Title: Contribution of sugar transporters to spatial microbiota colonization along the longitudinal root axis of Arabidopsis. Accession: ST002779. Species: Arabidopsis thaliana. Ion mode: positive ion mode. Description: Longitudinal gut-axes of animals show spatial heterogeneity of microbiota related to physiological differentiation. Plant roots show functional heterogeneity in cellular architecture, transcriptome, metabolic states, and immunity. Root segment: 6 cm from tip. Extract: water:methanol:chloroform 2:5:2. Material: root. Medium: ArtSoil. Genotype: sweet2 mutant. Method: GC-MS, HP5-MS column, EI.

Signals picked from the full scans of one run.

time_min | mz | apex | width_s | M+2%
23.92 | 260.2 | 1.7e3 | 2 | -
23.92 | 485.4 | 1.5e3 | 3 | -
23.92 | 166.0 | 1.4e3 | 4 | -
23.92 | 232.1 | 1.4e3 | 4 | -
23.92 | 180.0 | 1.4e3 | 3 | -
23.93 | 471.4 | 1.1e4 | 2 | 14
23.93 | 177.1 | 1.1e4 | 3 | -
23.93 | 134.1 | 7.4e3 | 3 | -
23.93 | 165.1 | 6.0e3 | 3 | -
23.93 | 158.1 | 5.4e3 | 2 | -
23.93 | 259.2 | 5.2e3 | 2 | -
23.93 | 354.3 | 5.2e3 | 2 | -
23.93 | 115.0 | 4.7e3 | 3 | -
23.93 | 227.2 | 4.1e3 | 2 | -
23.93 | 118.0 | 3.7e3 | 2 | -
23.93 | 195.0 | 3.7e3 | 5 | -
23.93 | 241.1 | 3.5e3 | 2 | -
23.93 | 128.0 | 2.8e3 | 2 | -
23.93 | 183.0 | 2.8e3 | 2 | -
23.93 | 89.0 | 2.4e3 | 3 | -
23.93 | 328.0 | 2.3e3 | 7 | -
23.93 | 268.0 | 1.9e3 | 103 | -
23.93 | 284.1 | 1.9e3 | 4 | -
23.93 | 339.3 | 1.7e3 | 2 | -
23.93 | 230.1 | 1.5e3 | 2 | -
23.93 | 152.1 | 1.3e3 | 3 | -
23.93 | 141.1 | 2.9e3 | 2 | -
23.93 | 202.1 | 1.8e3 | 2 | -
23.93 | 72.0 | 2.4e3 | 3 | -
23.94 | 313.0 | 1.4e3 | 7 | -
24.01 | 215.1 | 1.5e3 | 3 | -
24.13 | 96.9 | 2.7e3 | 16 | -
24.32 | 158.0 | 1.5e3 | 3 | -
24.34 | 66.9 | 1.6e3 | 6 | -
24.36 | 221.0 | 5.3e3 | 9 | -
24.36 | 295.0 | 1.8e3 | 5 | -
24.37 | 222.0 | 1.6e3 | 9 | -
24.38 | 356.0 | 1.9e3 | 12 | -
24.58 | 97.0 | 2.6e3 | 20 | -
24.61 | 66.9 | 1.6e3 | 51 | -
24.66 | 342.0 | 2.0e3 | 54 | -
24.66 | 156.9 | 1.4e3 | 26 | -
24.67 | 221.1 | 6.7e3 | 3 | 23
24.67 | 357.0 | 1.9e3 | 4 | 26
24.67 | 295.1 | 2.2e3 | 3 | -
24.67 | 158.0 | 1.3e3 | 22 | -
24.67 | 129.0 | 3.9e3 | 4 | -
24.67 | 205.0 | 2.6e3 | 4 | -
24.67 | 319.1 | 1.5e3 | 3 | -
24.68 | 355.1 | 6.4e3 | 4 | -
24.68 | 218.0 | 3.5e3 | 4 | -
24.68 | 169.0 | 3.0e3 | 3 | 18
24.68 | 356.1 | 2.7e3 | 3 | -
24.68 | 217.1 | 1.2e4 | 4 | -
24.68 | 429.1 | 4.6e3 | 3 | -
24.68 | 219.0 | 1.9e3 | 6 | -
24.68 | 437.2 | 3.4e3 | 3 | 25
24.68 | 97.0 | 2.6e3 | 9 | -
24.68 | 431.0 | 1.7e3 | 4 | -
24.69 | 204.1 | 7.1e3 | 3 | -
24.69 | 271.0 | 2.6e3 | 4 | -
24.69 | 451.2 | 2.2e3 | 4 | -
24.69 | 503.1 | 1.6e3 | 3 | -
24.69 | 157.1 | 1.5e3 | 2 | -
24.69 | 243.1 | 1.9e3 | 3 | -
24.69 | 333.0 | 1.4e3 | 4 | -
24.71 | 150.0 | 1.4e3 | 56 | -
24.78 | 132.0 | 1.5e3 | 45 | -
24.86 | 96.9 | 2.9e3 | 37 | -
24.93 | 82.0 | 1.5e3 | 31 | -
24.94 | 219.0 | 3.1e3 | 3 | -
24.94 | 218.0 | 2.1e3 | 12 | -
24.95 | 179.0 | 3.3e3 | 3 | -
24.95 | 236.0 | 3.2e3 | 3 | -
24.95 | 488.4 | 1.4e3 | 3 | -
24.95 | 238.0 | 1.9e3 | 3 | -
25.23 | 150.0 | 1.5e3 | 54 | -
25.29 | 66.9 | 1.7e3 | 4 | -
25.66 | 165.1 | 2.2e3 | 1 | -
25.82 | 222.0 | 1.6e3 | 4 | -
25.83 | 357.0 | 1.4e3 | 6 | -
25.83 | 356.0 | 2.2e3 | 4 | -
25.84 | 221.1 | 6.1e3 | 4 | -
25.84 | 429.1 | 3.4e3 | 6 | -
25.84 | 430.1 | 1.8e3 | 5 | -
25.85 | 295.0 | 2.0e3 | 4 | -
25.86 | 503.1 | 1.3e3 | 4 | -
25.91 | 206.0 | 1.5e3 | 2 | -
25.93 | 316.2 | 5.1e3 | 3 | -
25.94 | 175.1 | 2.5e3 | 8 | -
26.16 | 206.1 | 1.5e3 | 1 | -
26.30 | 156.9 | 1.3e3 | 9 | -
26.33 | 156.0 | 2.0e3 | 36 | -
26.33 | 66.9 | 1.7e3 | 15 | -
26.45 | 88.9 | 1.4e3 | 38 | -
26.48 | 66.9 | 1.3e3 | 18 | -
26.52 | 155.9 | 1.7e3 | 6 | -
26.56 | 219.0 | 1.9e3 | 4 | -
26.58 | 156.0 | 1.4e3 | 5 | -
26.68 | 183.1 | 1.6e3 | 4 | -
